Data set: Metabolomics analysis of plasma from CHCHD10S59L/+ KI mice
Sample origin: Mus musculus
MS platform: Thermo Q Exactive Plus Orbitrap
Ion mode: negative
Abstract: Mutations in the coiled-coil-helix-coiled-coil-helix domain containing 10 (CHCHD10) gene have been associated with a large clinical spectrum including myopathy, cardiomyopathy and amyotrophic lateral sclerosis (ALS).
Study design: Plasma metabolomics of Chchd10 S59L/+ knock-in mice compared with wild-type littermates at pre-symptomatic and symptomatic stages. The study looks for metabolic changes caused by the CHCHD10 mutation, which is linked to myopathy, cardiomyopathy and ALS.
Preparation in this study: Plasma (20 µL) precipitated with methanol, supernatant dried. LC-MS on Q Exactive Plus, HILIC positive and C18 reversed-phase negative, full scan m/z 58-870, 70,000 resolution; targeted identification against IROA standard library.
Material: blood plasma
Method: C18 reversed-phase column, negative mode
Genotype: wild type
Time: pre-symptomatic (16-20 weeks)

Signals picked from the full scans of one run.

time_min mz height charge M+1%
0.02 335.862 7.1e5 - -
0.02 554.719 6.2e5 - -
0.02 98.906 5.0e5 - -
0.02 424.784 3.9e5 - -
0.02 484.790 2.3e5 - -
0.02 280.869 2.2e5 - -
0.02 408.789 7.4e5 - -
0.02 298.835 5.5e5 - -
0.02 262.859 4.8e5 - -
0.02 349.868 4.5e5 - -
0.02 306.869 4.1e5 - -
0.02 498.785 4.1e5 - -
0.02 386.842 2.7e5 - -
0.02 340.836 1.9e5 - -
0.02 421.798 1.9e5 - -
0.02 252.830 1.7e5 - -
0.02 300.832 1.7e5 - -
0.02 324.835 1.6e5 - -
0.02 466.817 1.4e5 - -
0.02 292.869 1.4e5 - -
0.13 164.835 1.8e5 - -
0.14 162.838 5.1e5 - -
0.14 136.871 1.7e5 - -
0.15 146.923 1.3e5 - -
0.17 160.841 6.0e5 - -
0.17 187.860 1.4e5 - -
0.21 134.874 1.4e5 - -
0.24 118.926 2.2e5 - -
0.24 232.764 1.2e5 - -
0.26 146.923 2.5e5 - -
0.27 168.836 2.9e5 - -
0.27 172.829 2.3e5 - -
0.28 170.833 4.5e5 - -
0.28 290.854 3.0e5 1 15
0.28 118.932 1.5e5 - -
0.28 246.864 1.1e5 - -
0.30 229.874 1.2e5 - -
0.33 173.925 5.8e5 - -
0.33 387.115 1.1e5 - -
0.35 100.925 2.1e5 - -
0.35 136.891 4.0e5 - -
0.36 116.914 1.5e5 - -
0.37 163.897 1.8e5 - -
0.38 257.857 2.6e5 - -
0.38 100.925 2.3e5 - -
0.39 205.839 1.8e5 - -
0.39 316.779 1.1e5 - -
0.39 135.894 1.6e5 - -
0.40 117.918 4.3e5 - -
0.40 190.888 1.5e5 - -
0.40 162.893 4.5e5 - -
0.41 160.892 3.5e5 - -
0.41 188.887 1.1e5 - -
0.42 348.860 2.9e5 - -
0.42 145.923 2.9e5 1 14
0.43 231.968 1.2e5 - -
0.43 117.924 1.5e5 - -
0.44 159.893 3.1e5 - -
0.45 192.928 5.1e5 - -
0.45 119.034 4.0e5 - -
0.45 306.860 1.7e5 - -
0.45 221.947 1.2e5 - -
0.46 158.892 1.9e5 - -
0.46 145.929 1.1e5 - -
0.47 156.894 2.9e5 - -
0.47 161.925 1.7e5 - -
0.48 203.845 1.8e5 - -
0.48 241.892 1.4e5 - -
0.48 145.923 2.9e5 - -
0.48 205.861 2.4e5 - -
0.48 374.785 1.2e5 - -
0.51 164.895 1.9e5 - -
0.51 145.929 1.2e5 - -
0.52 224.861 1.9e5 - -
0.53 209.935 1.4e5 - -
0.53 200.858 2.0e5 - -
0.54 205.935 5.2e5 - -
0.54 119.034 4.9e5 - -
0.54 287.776 2.9e5 - -
0.54 257.914 2.5e5 - -
0.54 161.893 2.1e5 - -
0.54 194.924 2.0e5 - -
0.54 379.779 1.6e5 1 33
0.54 220.849 1.2e5 - -
0.54 218.854 3.0e5 - -
0.54 208.935 2.4e5 - -
0.54 173.870 1.8e5 - -
0.55 92.928 3.3e5 - -
0.55 305.968 1.7e5 - -
0.55 148.918 1.2e5 - -
0.55 100.932 1.2e5 - -
0.55 344.822 1.1e5 - -
0.55 146.923 2.9e5 - -
0.55 376.784 1.9e5 - -
0.55 187.850 1.6e5 - -
0.55 467.712 1.4e5 - -
0.55 251.822 2.5e5 - -
0.55 420.842 1.7e5 - -
0.56 285.909 2.8e5 - -
0.56 259.872 1.3e5 - -
0.56 217.861 3.6e5 - -
0.56 183.913 1.2e5 - -
0.57 278.854 6.6e5 - -
0.57 262.851 5.1e5 - -
0.57 118.932 4.2e5 - -
0.57 191.846 1.7e5 - -
0.58 239.903 7.8e5 - -
0.58 189.850 4.9e5 - -
0.58 259.856 4.5e5 - -
0.58 500.785 3.0e5 - -
0.58 100.925 2.6e5 - -
0.58 413.792 1.9e5 - -
0.58 207.836 1.7e5 - -
0.58 395.781 1.6e5 - -
0.58 263.850 1.3e5 - -
0.58 274.859 1.1e5 - -
0.58 233.931 6.8e5 - -
0.59 163.941 5.7e5 - -
0.59 350.859 4.8e5 - -
0.59 291.953 1.1e5 - -
0.59 311.834 2.6e5 - -
0.59 233.947 2.6e5 - -
0.59 329.839 1.7e5 - -
0.59 299.828 1.2e5 - -
0.60 324.859 5.6e5 - -
0.60 342.825 3.0e5 - -
0.60 356.831 2.6e5 - -
0.60 199.851 1.8e5 - -
0.60 502.780 1.3e5 - -
0.60 350.784 1.1e5 - -
0.60 179.936 6.0e5 - -
0.60 216.853 5.3e5 - -
0.60 315.864 2.0e5 - -
0.60 145.929 1.3e5 - -
0.60 208.931 1.2e5 - -
0.60 368.750 1.2e5 - -
0.60 259.963 1.1e5 - -
0.60 188.858 1.1e5 - -
0.61 233.856 3.8e5 - -
0.61 145.923 3.3e5 - -
0.61 156.894 3.0e5 - -
0.61 241.883 1.9e5 - -
0.61 350.875 1.4e5 - -
0.61 333.782 1.3e5 - -
0.61 381.787 2.3e5 - -
0.61 469.782 2.2e5 - -
0.62 441.787 1.8e5 - -
0.63 363.815 2.4e5 - -
0.63 439.815 1.7e5 - -
0.63 142.928 1.5e5 - -
0.63 369.861 1.2e5 - -
0.63 348.812 1.2e5 - -
0.63 482.812 5.4e5 - -
0.63 391.810 3.9e5 1 22
0.63 466.835 2.3e5 - -
0.63 508.737 2.1e5 - -
0.63 347.837 2.0e5 - -
0.63 318.817 1.6e5 - -
0.63 281.855 1.4e5 - -
0.63 265.878 1.2e5 - -
0.63 276.907 3.1e5 - -
0.63 157.862 2.1e5 - -
0.63 328.895 1.7e5 - -
0.63 204.966 1.3e5 - -
0.63 187.873 1.1e5 - -
0.64 454.817 1.3e5 - -
0.64 232.906 1.3e5 - -
0.64 337.890 1.2e5 - -
0.64 148.949 3.3e5 - -
0.64 277.904 3.0e5 - -
0.64 273.911 1.3e5 - -
0.64 450.845 1.2e5 - -
0.64 276.954 1.1e5 - -
0.65 322.887 7.8e5 - -
0.65 278.908 6.2e5 1 14
0.65 294.886 5.6e5 - -
0.65 360.867 5.5e5 1 28
0.65 444.820 5.5e5 1 28
0.65 460.798 4.5e5 1 16
0.65 320.887 3.7e5 - -
0.65 247.886 3.3e5 - -
0.65 519.845 3.1e5 - -
0.65 408.866 2.9e5 - -
0.65 324.883 2.9e5 - -
0.65 376.845 2.8e5 - -
0.65 422.887 2.8e5 - -
0.65 131.983 2.7e5 - -
0.65 184.903 2.5e5 - -
0.65 662.834 2.2e5 - -
0.65 428.842 1.9e5 - -
0.65 552.846 1.7e5 - -
0.65 319.890 1.5e5 - -
0.65 419.847 1.4e5 - -
0.65 582.803 1.4e5 - -
0.65 561.747 1.2e5 - -
0.65 333.895 1.2e5 - -
0.65 431.789 1.2e5 - -
0.65 344.890 1.2e5 - -
0.65 406.911 1.2e5 - -
0.65 521.843 1.2e5 - -
